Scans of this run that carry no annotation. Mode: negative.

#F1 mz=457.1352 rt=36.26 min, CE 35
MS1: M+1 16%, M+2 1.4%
439.1604 0.03; 411.2040 0.01; 294.1438 0.01; 293.0436 0.19; 233.1044 0.09; 191.1149 0.02; 162.9473 1.00

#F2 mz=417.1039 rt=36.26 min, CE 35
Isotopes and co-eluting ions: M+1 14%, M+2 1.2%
399.1482 0.09; 373.1433 0.06; 286.1938 0.06; 285.0704 0.44; 267.0256 0.10; 242.0876 0.12; 241.1125 1.00; 223.1060 0.05; 219.0372 0.07; 206.9800 0.07; 179.0520 0.18; 177.1419 0.09; 175.0441 0.05; 163.0652 0.20; 153.1247 0.11; 151.9818 0.53; 151.0244 0.20; 133.0162 0.04

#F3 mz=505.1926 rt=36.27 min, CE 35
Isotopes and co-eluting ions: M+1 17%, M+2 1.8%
487.2950 1.00; 473.0878 0.10; 469.2498 0.15; 459.2606 0.12; 445.2796 0.44; 443.2891 0.07; 429.1858 0.08; 417.1412 0.13; 415.2060 0.13; 399.2127 0.60; 387.2682 0.13; 385.2493 0.15; 337.1031 0.05; 315.0836 0.05; 235.1004 0.05; 175.0125 0.18; 160.9615 0.05; 157.0053 0.12

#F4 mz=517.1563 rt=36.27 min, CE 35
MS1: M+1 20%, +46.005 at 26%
499.0339 0.58; 487.1260 0.04; 481.2352 0.08; 473.1799 1.00; 471.1238 0.09; 457.1780 0.13; 431.2131 0.06; 413.2734 0.51; 395.1378 0.06; 355.2820 0.04; 337.3266 0.04; 295.0875 0.03; 281.1192 0.10; 235.1497 0.03; 215.1331 0.04; 193.1313 0.05; 175.0280 0.06; 173.0315 0.04

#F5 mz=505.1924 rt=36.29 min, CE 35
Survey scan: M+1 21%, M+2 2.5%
487.2184 1.00; 486.4720 0.08; 473.0429 0.12; 469.1753 0.22; 459.2717 0.56; 445.3416 0.45; 443.2423 0.08; 429.1254 0.17; 417.0761 0.10; 415.2077 0.19; 399.2069 0.69; 387.3023 0.09; 385.2097 0.16; 337.1102 0.07; 193.0835 0.11; 174.9098 0.19; 173.0773 0.09; 161.0717 0.08

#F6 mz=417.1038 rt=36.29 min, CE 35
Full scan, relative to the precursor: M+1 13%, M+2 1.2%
399.1746 0.11; 373.1421 0.05; 286.1778 0.06; 285.0908 0.45; 267.0596 0.10; 242.1172 0.14; 241.0894 1.00; 223.1100 0.06; 219.1256 0.07; 207.0318 0.08; 179.0198 0.16; 177.1273 0.10; 175.0850 0.03; 163.0482 0.20; 153.0765 0.11; 151.9802 0.44; 151.1683 0.23; 123.0814 0.04

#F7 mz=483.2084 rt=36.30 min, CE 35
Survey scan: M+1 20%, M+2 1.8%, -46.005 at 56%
465.2215 0.10; 464.4911 0.01; 437.1952 1.00; 423.1826 0.05; 403.3272 0.01; 365.2806 0.01; 351.3336 0.20; 321.2282 0.03; 307.2205 0.10; 302.9889 0.01; 293.1033 0.01; 175.0538 0.02; 161.2090 0.02; 157.1928 0.01

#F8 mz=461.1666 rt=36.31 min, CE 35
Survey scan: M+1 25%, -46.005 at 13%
443.3601 0.01; 417.1194 0.01; 415.9932 0.01; 415.0389 1.00; 313.1188 0.01; 299.2401 0.07; 298.1291 0.04; 235.0838 0.02; 191.0730 0.01; 179.1079 0.63; 164.1057 0.04; 161.0816 0.04; 146.0602 0.03

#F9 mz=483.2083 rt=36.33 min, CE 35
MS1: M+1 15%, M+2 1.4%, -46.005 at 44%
465.2094 0.07; 439.1472 0.02; 437.2597 1.00; 423.2593 0.08; 403.3251 0.01; 351.3176 0.20; 350.3613 0.01; 321.0875 0.04; 307.1236 0.07; 303.1950 0.01; 175.0060 0.02; 160.9206 0.03

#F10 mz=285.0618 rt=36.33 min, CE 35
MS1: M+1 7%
152.8899 1.00; 109.0568 0.02

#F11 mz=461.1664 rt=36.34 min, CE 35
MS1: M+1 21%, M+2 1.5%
443.3573 0.01; 417.2763 0.02; 415.1275 1.00; 341.2977 0.01; 329.1948 0.02; 313.2084 0.03; 301.2949 0.02; 299.2280 0.12; 298.2455 0.06; 235.2225 0.02; 179.0974 0.59; 164.1120 0.04; 160.9935 0.06; 146.0892 0.02

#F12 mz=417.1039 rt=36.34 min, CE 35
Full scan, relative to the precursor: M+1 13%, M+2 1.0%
399.1350 0.10; 373.2203 0.06; 286.1650 0.07; 285.1262 0.43; 267.1628 0.09; 242.1606 0.16; 241.0412 1.00; 225.0518 0.04; 223.1031 0.06; 219.0119 0.06; 207.0697 0.06; 179.0998 0.18; 177.1123 0.09; 175.0985 0.05; 162.9723 0.21; 153.0298 0.12; 151.9973 0.45; 151.1294 0.26

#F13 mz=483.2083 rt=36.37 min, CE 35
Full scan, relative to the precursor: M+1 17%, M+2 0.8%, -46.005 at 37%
465.3216 0.23; 464.5542 0.03; 447.1874 0.04; 439.1493 0.03; 437.1552 1.00; 423.1330 0.16; 421.3555 0.02; 403.3443 0.05; 377.1756 0.02; 369.1124 0.02; 365.2745 0.04; 351.2750 0.56; 321.2500 0.08; 307.1733 0.21; 303.2588 0.03; 175.0343 0.08; 161.0817 0.07; 156.9365 0.02

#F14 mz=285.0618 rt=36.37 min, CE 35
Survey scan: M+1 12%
152.9418 1.00; 109.0313 0.02

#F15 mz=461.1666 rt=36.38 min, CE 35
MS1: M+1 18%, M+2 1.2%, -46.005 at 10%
443.1372 0.02; 415.0432 1.00; 371.1357 0.02; 341.1366 0.04; 329.1913 0.01; 328.0486 0.01; 313.1286 0.06; 301.2465 0.05; 300.2377 0.01; 299.0632 0.29; 298.0963 0.12; 255.1473 0.02; 235.0517 0.02; 179.0078 0.60; 164.0869 0.03; 161.0720 0.04; 146.1078 0.02

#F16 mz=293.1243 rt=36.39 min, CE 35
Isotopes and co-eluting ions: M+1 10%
179.0284 0.02; 173.0441 0.05; 161.0897 0.01; 143.0796 0.02; 131.0876 1.00; 128.0812 0.02; 118.9745 0.04; 115.0230 0.01; 112.9255 0.05; 100.9739 0.05; 89.0371 0.03

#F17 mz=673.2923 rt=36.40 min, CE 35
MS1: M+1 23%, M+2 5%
575.2637 1.00; 557.0670 0.02; 553.1058 0.06; 473.1096 0.02; 455.1978 0.08; 293.1680 0.37

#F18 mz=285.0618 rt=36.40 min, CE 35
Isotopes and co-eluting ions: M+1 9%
152.9399 1.00; 109.0069 0.03

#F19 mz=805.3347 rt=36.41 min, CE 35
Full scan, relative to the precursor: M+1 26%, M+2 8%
787.4153 0.29; 774.6364 0.07; 761.2537 0.12; 715.4103 0.14; 690.4188 0.12; 684.2227 0.08; 625.3298 0.08; 585.1949 0.05; 580.6983 0.05; 511.0457 1.00; 509.9001 0.24; 492.3325 0.05; 481.5004 0.06; 447.5175 0.05; 425.4006 0.11; 355.1089 0.06; 332.0258 0.05; 293.1946 0.07

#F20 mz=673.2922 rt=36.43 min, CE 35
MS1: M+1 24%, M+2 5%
654.6958 0.03; 637.0417 0.01; 575.1710 1.00; 553.0984 0.05; 484.9857 0.01; 473.2429 0.02; 455.0801 0.07; 383.2887 0.01; 293.1831 0.77

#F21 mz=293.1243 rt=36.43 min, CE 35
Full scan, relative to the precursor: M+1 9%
179.0518 0.03; 173.0756 0.05; 161.0362 0.02; 142.9944 0.02; 131.0616 1.00; 118.9904 0.04; 113.0028 0.05; 100.9939 0.04; 88.9038 0.03; 85.1206 0.02

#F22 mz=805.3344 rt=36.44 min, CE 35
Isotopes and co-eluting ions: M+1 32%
787.0517 0.36; 771.2084 0.05; 761.1966 0.26; 676.1822 0.05; 672.3434 0.09; 643.1028 0.11; 629.4056 0.06; 611.6122 0.08; 597.2193 0.11; 573.7276 0.21; 571.0171 0.11; 511.0978 1.00; 492.1568 0.04; 488.3734 0.06; 425.3462 0.07; 423.1654 0.08; 315.0360 0.07; 293.1661 0.12

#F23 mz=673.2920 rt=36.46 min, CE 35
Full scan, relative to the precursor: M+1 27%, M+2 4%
655.3967 0.03; 575.1815 0.96; 553.1114 0.09; 473.2230 0.02; 455.0976 0.10; 383.2216 0.01; 293.1476 1.00

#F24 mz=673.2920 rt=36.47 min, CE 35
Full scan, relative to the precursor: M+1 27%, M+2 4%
656.3173 0.05; 638.1025 0.01; 630.3218 0.08; 628.2039 0.04; 584.3599 0.01; 576.1923 1.00; 554.1207 0.05; 553.0497 0.02; 473.7183 0.02; 468.3848 0.02; 456.0889 0.07; 446.1361 0.01; 353.1318 0.02; 293.2411 0.02

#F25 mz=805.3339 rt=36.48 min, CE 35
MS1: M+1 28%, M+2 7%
787.5768 0.17; 786.5452 0.17; 771.4830 0.08; 761.2707 0.46; 743.5050 0.07; 699.4459 0.05; 674.3619 0.08; 673.2707 0.06; 643.3893 0.07; 594.2158 0.07; 571.4427 0.09; 557.0668 0.05; 511.0506 1.00; 492.0552 0.06; 425.0829 0.07; 417.5057 0.05; 379.1100 0.06; 355.3372 0.08

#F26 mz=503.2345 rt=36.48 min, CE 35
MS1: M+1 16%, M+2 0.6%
485.3099 0.05; 467.3305 0.03; 464.8647 0.01; 459.5119 0.02; 458.8335 0.03; 457.2691 1.00; 443.1741 0.09; 425.1956 0.04; 420.8093 0.02; 417.1155 0.03; 403.1604 0.02; 385.2968 0.01; 341.2969 0.02; 323.1776 0.10; 293.0861 0.01; 245.1654 0.01; 174.0553 0.03; 160.9347 0.02

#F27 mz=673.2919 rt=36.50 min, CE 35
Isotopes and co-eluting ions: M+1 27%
638.3647 0.03; 630.2731 0.03; 628.0722 0.07; 602.2040 0.02; 599.7227 0.02; 587.2295 0.02; 585.6520 0.02; 584.1673 0.03; 576.1625 1.00; 554.1420 0.08; 552.7424 0.02; 548.0319 0.03; 511.1819 0.05; 485.9066 0.02; 456.1646 0.04; 455.2296 0.02; 384.2805 0.02; 293.2082 0.06

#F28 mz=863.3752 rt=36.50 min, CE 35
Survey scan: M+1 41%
845.5386 0.39; 821.2138 0.35; 802.9306 0.45; 802.2993 0.20; 779.8356 0.26; 775.4822 1.00; 743.5411 0.72; 738.4399 0.19; 726.2157 0.76; 701.2945 0.60; 570.1483 0.19; 565.3231 0.86; 549.9479 0.47; 505.2651 0.19; 483.2596 0.89; 439.9072 0.28; 385.1595 0.31; 310.7886 0.19

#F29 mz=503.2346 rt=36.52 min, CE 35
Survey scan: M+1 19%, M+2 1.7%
485.0931 0.12; 465.3746 0.02; 457.2100 1.00; 443.1490 0.06; 429.3879 0.03; 425.3092 0.05; 413.4908 0.03; 385.0275 0.03; 383.0043 0.02; 380.4237 0.02; 341.1280 0.02; 327.2776 0.02; 323.1063 0.10; 277.0855 0.02; 245.0401 0.02; 220.8819 0.02; 189.2108 0.02; 161.0018 0.03

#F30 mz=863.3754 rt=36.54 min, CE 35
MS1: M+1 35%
844.8807 0.30; 827.5625 0.34; 819.2859 0.20; 791.6520 0.58; 773.4539 0.23; 731.3690 0.15; 730.6785 0.30; 726.2101 0.87; 701.3546 0.58; 687.5444 0.25; 655.5353 0.36; 626.0453 0.16; 569.2570 0.20; 517.3212 0.17; 507.6001 0.18; 483.2798 1.00; 481.1284 0.39; 460.9490 0.15

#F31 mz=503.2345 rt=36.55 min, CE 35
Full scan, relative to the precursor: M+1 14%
494.3733 0.02; 485.2230 0.07; 467.4115 0.05; 465.1884 0.05; 459.1398 0.06; 457.1944 1.00; 442.8215 0.04; 441.3647 0.02; 425.2514 0.04; 413.4153 0.09; 411.1603 0.02; 359.1564 0.02; 357.8651 0.02; 327.2293 0.02; 323.1355 0.11; 245.0816 0.05; 179.0066 0.02; 161.0700 0.05

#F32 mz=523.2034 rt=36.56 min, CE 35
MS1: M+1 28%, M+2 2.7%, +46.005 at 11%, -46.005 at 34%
505.2928 0.06; 504.2900 0.01; 486.8817 0.02; 477.1839 1.00; 463.2809 0.02; 361.2232 0.07; 343.2345 0.03

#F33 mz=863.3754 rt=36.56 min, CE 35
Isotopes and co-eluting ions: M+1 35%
846.1873 1.00; 827.3736 0.87; 818.3863 0.32; 778.1817 0.95; 777.5004 0.57; 774.1403 0.91; 726.3278 0.67; 712.9278 0.43; 702.3217 0.81; 698.2106 0.59; 690.1778 0.33; 688.5672 0.41; 565.2725 0.49; 505.5042 0.58; 475.1305 0.68; 426.1585 0.74; 402.3186 0.40; 383.1451 0.62

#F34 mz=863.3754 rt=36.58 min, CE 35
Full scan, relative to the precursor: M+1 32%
844.5925 0.90; 819.3677 0.44; 786.4827 0.59; 772.6399 0.49; 732.1740 0.78; 729.8948 0.79; 726.5062 0.64; 724.2654 0.53; 700.5859 1.00; 687.4864 0.60; 671.5665 0.87; 572.5405 0.59; 569.2708 0.82; 566.4646 0.75; 563.4620 0.86; 509.3621 0.44; 493.8716 0.46; 482.3105 0.97

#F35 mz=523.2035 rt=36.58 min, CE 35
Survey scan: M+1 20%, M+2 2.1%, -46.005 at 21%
505.3420 0.05; 504.2226 0.03; 487.0573 0.01; 477.2138 1.00; 361.3151 0.05; 343.2151 0.04; 325.3152 0.01

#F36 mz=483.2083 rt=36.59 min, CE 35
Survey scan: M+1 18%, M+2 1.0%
466.2555 0.77; 465.5594 0.23; 448.2114 0.16; 440.0113 0.12; 438.0285 0.12; 424.1501 1.00; 423.2616 0.12; 404.3993 0.11; 377.3804 0.10; 366.1981 0.08; 352.3652 0.45; 351.2437 0.35; 308.2935 0.71; 307.2594 0.55; 175.8946 0.12; 175.0162 0.18; 161.0386 0.23; 157.0238 0.25

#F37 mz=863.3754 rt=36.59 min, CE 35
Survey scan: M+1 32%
846.2687 1.00; 828.3214 0.09; 810.1080 0.15; 801.3347 0.19; 778.1042 0.92; 774.0621 0.13; 722.3023 0.11; 687.0488 0.09; 647.4743 0.22; 639.2790 0.27; 569.7617 0.09; 560.1270 0.25; 506.6147 0.15; 484.3029 0.29; 421.1483 0.10; 315.1538 0.20; 293.1563 0.09; 275.2952 0.10

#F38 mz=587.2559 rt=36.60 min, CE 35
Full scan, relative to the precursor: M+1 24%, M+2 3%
569.1385 0.04; 543.1548 0.65; 541.1515 0.04; 538.2501 0.01; 498.6933 0.01; 464.2092 0.01; 463.2118 0.02; 339.0842 0.03; 293.1666 1.00

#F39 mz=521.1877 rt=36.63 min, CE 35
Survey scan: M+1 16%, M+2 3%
503.3250 0.90; 502.6113 0.12; 485.2341 0.20; 483.4131 0.08; 477.1832 0.16; 475.1703 0.15; 461.3220 0.27; 459.1342 0.11; 405.2980 0.29; 359.1461 0.12; 345.1508 1.00; 337.1606 0.15; 315.1768 0.18; 193.0900 0.11; 183.1135 0.66; 175.0289 0.24; 161.0376 0.23; 156.9346 0.27

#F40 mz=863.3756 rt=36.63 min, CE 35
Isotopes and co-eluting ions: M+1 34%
834.2234 0.14; 828.3812 0.18; 826.3655 0.22; 820.1332 1.00; 802.2751 0.26; 786.2142 0.16; 778.2947 0.34; 774.2942 0.16; 727.5029 0.40; 702.1683 0.20; 625.3420 0.30; 570.1663 0.47; 544.4604 0.25; 485.0961 0.21; 463.5424 0.22; 428.3188 0.23; 386.1384 0.29; 349.2384 0.19

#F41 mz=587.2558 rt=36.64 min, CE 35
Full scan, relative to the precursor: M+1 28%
569.0759 0.05; 557.1616 0.01; 543.2074 1.00; 542.6016 0.09; 541.3041 0.07; 540.6614 0.01; 539.3726 0.02; 538.4999 0.01; 464.2798 0.05; 463.1352 0.02; 431.2377 0.01; 373.8513 0.02; 361.4406 0.01; 339.2863 0.01; 293.2585 0.72; 272.2144 0.01

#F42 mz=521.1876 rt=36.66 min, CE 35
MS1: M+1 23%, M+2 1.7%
503.2251 0.95; 485.2849 0.14; 483.7687 0.10; 475.3104 0.08; 461.2667 0.32; 441.3205 0.12; 415.1307 0.07; 405.2231 0.16; 403.2803 0.09; 389.1947 0.08; 345.2229 1.00; 337.2221 0.13; 327.1772 0.11; 193.0966 0.06; 183.0923 0.58; 174.8752 0.38; 160.9605 0.31; 157.0250 0.18

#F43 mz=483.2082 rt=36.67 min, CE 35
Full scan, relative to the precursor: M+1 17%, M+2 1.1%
466.3530 0.48; 448.2671 0.05; 444.3548 0.05; 440.4590 0.08; 438.2409 0.08; 430.1933 0.05; 424.2868 0.34; 423.2754 0.19; 404.2137 0.06; 366.1942 0.06; 352.3085 1.00; 351.2150 0.65; 322.3350 0.06; 308.2083 0.27; 307.2162 0.32; 176.0779 0.06; 174.9932 0.15; 161.0436 0.11

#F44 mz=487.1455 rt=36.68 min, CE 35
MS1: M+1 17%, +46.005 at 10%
469.2218 0.06; 445.2065 0.29; 443.3076 0.58; 441.1779 0.09; 427.1592 0.60; 397.0786 0.30; 383.2786 0.04; 367.1594 0.09; 325.1250 0.08; 323.1646 1.00; 264.9998 0.03; 263.1599 0.06; 245.1544 0.05; 235.1295 0.03; 221.1281 0.06; 179.1066 0.03; 163.0681 0.49; 161.0554 0.12

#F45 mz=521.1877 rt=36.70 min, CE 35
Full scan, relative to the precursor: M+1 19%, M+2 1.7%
503.2971 1.00; 501.9948 0.05; 485.2639 0.08; 483.4291 0.06; 475.1167 0.07; 461.1198 0.32; 441.2228 0.14; 405.2010 0.07; 403.2662 0.05; 345.2130 0.91; 337.2507 0.13; 327.1517 0.14; 192.9069 0.13; 183.0286 0.57; 175.0956 0.36; 161.1123 0.13; 157.0439 0.27; 147.0675 0.05

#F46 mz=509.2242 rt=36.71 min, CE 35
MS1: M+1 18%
491.3718 0.34; 490.3231 0.06; 473.2336 0.05; 463.2394 1.00; 449.3809 0.24; 429.2535 0.05; 411.1382 0.05; 391.3217 0.07; 373.2554 0.04; 361.2321 0.19; 347.1619 0.05; 333.2614 0.20; 332.6575 0.03; 215.0403 0.03; 199.0655 0.03; 174.9614 0.07; 161.0302 0.04; 157.0259 0.04

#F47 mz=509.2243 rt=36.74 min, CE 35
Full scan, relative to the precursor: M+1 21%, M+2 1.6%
491.2418 0.35; 490.5262 0.17; 473.2857 0.05; 463.2023 1.00; 449.2899 0.37; 448.0686 0.04; 447.1508 0.04; 411.2925 0.04; 391.2981 0.09; 377.3282 0.05; 373.2091 0.04; 361.1838 0.23; 347.3867 0.04; 333.2235 0.22; 215.2497 0.04; 199.2170 0.05; 175.0587 0.10; 156.8860 0.04

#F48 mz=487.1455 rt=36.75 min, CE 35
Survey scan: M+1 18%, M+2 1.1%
469.1425 0.04; 451.2446 0.02; 445.2007 0.17; 443.2276 0.27; 441.1439 0.02; 427.2157 0.27; 397.1747 0.15; 383.2242 0.04; 367.1347 0.05; 325.1327 0.05; 323.1117 1.00; 263.0467 0.03; 245.0382 0.02; 221.0750 0.05; 179.0113 0.02; 163.0521 0.54; 160.9331 0.09; 156.9824 0.02

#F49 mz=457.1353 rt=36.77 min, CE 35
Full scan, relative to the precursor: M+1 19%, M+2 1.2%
439.2364 0.02; 413.3399 0.04; 337.1694 0.02; 325.2032 0.16; 307.1906 0.01; 293.1746 0.01; 281.1046 0.03; 271.0610 0.01; 204.9726 0.10; 191.1070 0.01; 163.0340 1.00; 161.1294 0.05; 133.0396 0.01

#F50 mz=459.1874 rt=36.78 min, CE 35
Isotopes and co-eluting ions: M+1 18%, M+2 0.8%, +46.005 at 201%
414.2191 0.01; 327.2208 1.00; 325.3328 0.01; 293.1204 0.08; 233.0701 0.08; 206.0739 0.02; 205.0263 0.03; 191.0762 0.01; 164.9885 0.01; 164.0894 0.13; 163.0095 0.19; 160.9553 0.21; 159.0087 0.03; 142.9182 0.01

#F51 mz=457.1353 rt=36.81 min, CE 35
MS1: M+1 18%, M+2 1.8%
439.0554 0.03; 413.1216 0.02; 337.2219 0.02; 325.1385 0.17; 307.1152 0.03; 293.1592 0.01; 281.1445 0.02; 235.0528 0.01; 217.1256 0.01; 205.0512 0.14; 191.1014 0.01; 162.9864 1.00; 161.1104 0.05

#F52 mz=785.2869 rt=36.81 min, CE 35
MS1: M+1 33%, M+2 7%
459.2479 0.42; 325.1155 1.00

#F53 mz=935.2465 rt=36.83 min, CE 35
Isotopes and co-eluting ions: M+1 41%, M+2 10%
890.9632 0.32; 872.9462 0.29; 662.4514 0.45; 463.0283 1.00

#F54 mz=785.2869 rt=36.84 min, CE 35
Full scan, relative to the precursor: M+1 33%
459.1993 0.48; 325.0836 1.00

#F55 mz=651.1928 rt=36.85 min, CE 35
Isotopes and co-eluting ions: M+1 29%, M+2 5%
325.0558 1.00

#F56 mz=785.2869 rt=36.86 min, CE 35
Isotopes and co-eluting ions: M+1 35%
459.1792 0.38; 325.1712 1.00

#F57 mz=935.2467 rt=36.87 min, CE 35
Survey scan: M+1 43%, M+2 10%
917.5787 1.00; 683.0203 0.24; 609.5864 0.17; 551.4305 0.20; 505.5258 0.38

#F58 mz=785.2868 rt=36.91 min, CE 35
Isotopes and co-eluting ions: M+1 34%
768.4715 0.48; 756.5917 0.09; 698.5150 0.27; 459.9614 0.21; 459.2684 0.08; 390.3262 0.22; 327.3833 0.22; 326.1683 1.00; 325.0964 0.48; 284.0576 0.37; 254.2211 0.25

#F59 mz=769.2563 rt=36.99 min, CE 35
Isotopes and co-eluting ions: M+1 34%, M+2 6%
751.1282 1.00; 738.3427 0.07; 725.0789 0.38; 707.5894 0.13; 673.1952 0.10; 649.1331 0.17; 621.5815 0.11; 580.4505 0.08; 431.4005 0.14; 269.2614 0.33

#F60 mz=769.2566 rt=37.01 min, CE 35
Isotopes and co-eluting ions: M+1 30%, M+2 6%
751.0887 1.00; 715.1506 0.51; 707.1231 0.51; 665.5665 0.51; 654.0189 0.35; 647.5336 0.32; 607.0535 0.21; 605.3580 0.20; 592.5992 0.64; 526.4132 0.66; 441.2763 0.18; 431.2521 0.71; 269.2502 0.45

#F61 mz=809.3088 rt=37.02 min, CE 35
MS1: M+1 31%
791.2634 1.00; 749.1565 0.51; 687.8477 0.56; 677.3191 0.76; 673.3245 0.80; 646.3698 0.33; 645.3098 0.27; 631.4923 0.34; 615.6537 0.71; 483.2699 0.96; 482.3843 0.96; 481.1908 0.68; 478.8995 0.33; 461.5532 0.54; 445.3296 0.27; 421.0893 0.27; 327.1837 0.27; 324.8984 0.58

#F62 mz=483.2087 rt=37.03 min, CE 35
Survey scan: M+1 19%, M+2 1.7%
465.1284 0.73; 447.3377 0.13; 437.6595 0.04; 423.3221 0.90; 421.1238 0.12; 403.2714 0.14; 393.0670 0.03; 365.2755 0.22; 339.1415 0.05; 337.1337 0.02; 307.2633 1.00; 289.1985 0.06; 174.9853 0.29; 173.0369 0.02; 161.0388 0.18; 158.8105 0.03; 157.0470 0.22; 155.1123 0.02

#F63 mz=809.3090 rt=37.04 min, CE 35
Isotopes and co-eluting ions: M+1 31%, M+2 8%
792.3412 0.22; 791.4389 0.34; 748.4970 0.34; 719.2264 0.32; 712.7333 0.37; 704.4261 0.31; 694.5844 0.19; 677.6527 0.37; 676.6573 0.15; 645.2620 0.53; 639.2289 0.47; 561.5505 0.21; 483.0967 1.00; 440.5292 0.23; 426.3936 0.21; 401.3728 0.28; 344.9482 0.15; 325.1450 0.28

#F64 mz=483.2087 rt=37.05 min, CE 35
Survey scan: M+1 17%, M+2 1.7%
465.3033 0.94; 447.3014 0.19; 423.2755 0.75; 421.3061 0.10; 419.4503 0.03; 403.4490 0.08; 377.2171 0.14; 365.2680 0.24; 351.3880 0.02; 347.2134 0.02; 307.2240 1.00; 302.1392 0.01; 301.3146 0.02; 289.2730 0.04; 174.9970 0.39; 161.0051 0.19; 159.0912 0.06; 157.0125 0.23

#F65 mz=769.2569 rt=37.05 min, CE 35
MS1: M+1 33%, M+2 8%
751.3131 1.00; 750.6902 0.59; 732.9748 0.16; 727.3814 0.16; 725.7065 0.40; 689.3223 0.34; 679.0953 0.17; 649.5151 0.23; 638.7434 0.16; 625.2642 0.21; 606.2698 0.39; 443.3395 0.32; 431.2914 0.26; 413.2476 0.14; 324.9828 0.18; 311.2707 0.18; 269.1888 0.32; 224.0773 0.15

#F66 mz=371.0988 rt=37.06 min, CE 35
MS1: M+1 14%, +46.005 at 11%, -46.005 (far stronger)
325.1146 1.00; 296.3237 0.05; 251.2939 0.04; 242.0189 0.03; 227.9409 0.05; 227.0399 0.06; 190.9854 0.03; 180.8935 0.05; 177.1402 0.03; 166.9113 0.41; 162.9756 0.30; 108.1488 0.03

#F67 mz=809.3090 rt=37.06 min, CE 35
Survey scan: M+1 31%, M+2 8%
792.5898 0.18; 791.6683 0.15; 774.1775 0.49; 730.3538 0.95; 723.8632 0.16; 719.6906 0.13; 694.4055 0.21; 687.1564 0.33; 681.0799 0.18; 676.2410 0.41; 674.3615 0.38; 648.2591 0.41; 646.0745 0.23; 501.1298 0.31; 484.2701 0.65; 483.2672 1.00; 398.0685 0.16; 325.0216 0.79

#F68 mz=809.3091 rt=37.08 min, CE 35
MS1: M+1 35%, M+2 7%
791.4572 0.19; 765.0159 0.07; 749.1869 0.45; 747.6245 0.46; 729.0740 0.10; 689.2048 0.34; 673.2166 0.14; 649.2427 0.07; 581.1432 0.24; 573.0869 0.08; 561.4808 0.11; 493.4306 0.11; 492.8144 0.13; 483.3064 1.00; 469.5146 0.10; 371.4019 0.08; 367.1075 0.08; 302.1263 0.10

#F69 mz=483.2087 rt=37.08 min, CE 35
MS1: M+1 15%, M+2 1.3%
465.2691 0.89; 447.2005 0.19; 439.3164 0.05; 437.1370 0.03; 423.3213 0.98; 421.1654 0.11; 403.3308 0.12; 377.2182 0.07; 365.3166 0.29; 351.0608 0.03; 347.0773 0.07; 337.0941 0.03; 307.2840 1.00; 289.2109 0.10; 174.9705 0.43; 160.8490 0.27; 159.0539 0.05; 156.9822 0.17

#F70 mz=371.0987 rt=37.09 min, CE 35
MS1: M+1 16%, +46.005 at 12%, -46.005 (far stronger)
352.3947 0.13; 325.1881 0.71; 310.9705 0.06; 227.9803 0.07; 167.1216 1.00; 163.1134 0.87

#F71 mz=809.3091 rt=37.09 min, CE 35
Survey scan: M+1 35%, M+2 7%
792.1304 0.91; 766.2504 0.40; 727.9476 0.52; 724.1277 0.76; 719.0899 0.81; 702.4719 0.51; 700.2270 0.25; 647.9879 0.44; 646.3306 0.21; 632.1238 0.22; 612.9307 0.23; 597.4638 0.38; 590.4488 0.36; 580.6542 0.36; 496.0599 0.25; 484.4291 1.00; 481.4283 0.32; 326.3120 0.57

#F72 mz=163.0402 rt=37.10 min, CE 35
118.9689 1.00

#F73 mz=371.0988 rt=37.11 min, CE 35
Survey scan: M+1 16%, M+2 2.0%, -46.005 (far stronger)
325.1245 1.00; 312.1324 0.09; 311.1642 0.07; 310.2677 0.07; 308.9396 0.13; 280.8533 0.06; 251.0625 0.06; 249.2215 0.05; 225.1598 0.07; 195.2115 0.06; 167.0855 0.37; 163.0663 0.66; 151.9892 0.09

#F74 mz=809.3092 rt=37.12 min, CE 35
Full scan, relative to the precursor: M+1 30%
792.4551 0.52; 791.5999 1.00; 778.2521 0.76; 766.3990 0.55; 763.8508 0.68; 731.9366 0.38; 723.1439 0.34; 694.7095 0.82; 677.9562 0.35; 647.3495 0.25; 646.3735 0.33; 562.6210 0.42; 528.5709 0.22; 483.3774 0.48; 482.5171 0.94; 466.4695 0.21; 354.3912 0.24; 319.1478 0.25

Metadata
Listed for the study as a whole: Petroselinum crispum, blank sample
Mass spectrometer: LTQ-FT (Thermo Fisher Scientific)
Run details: treatment: greenhouse grown, 34S labeled; cultivar: Paramount; organism: Petroselinum crispum; tissue: shoot
Title: LC-MS analysis of parsley
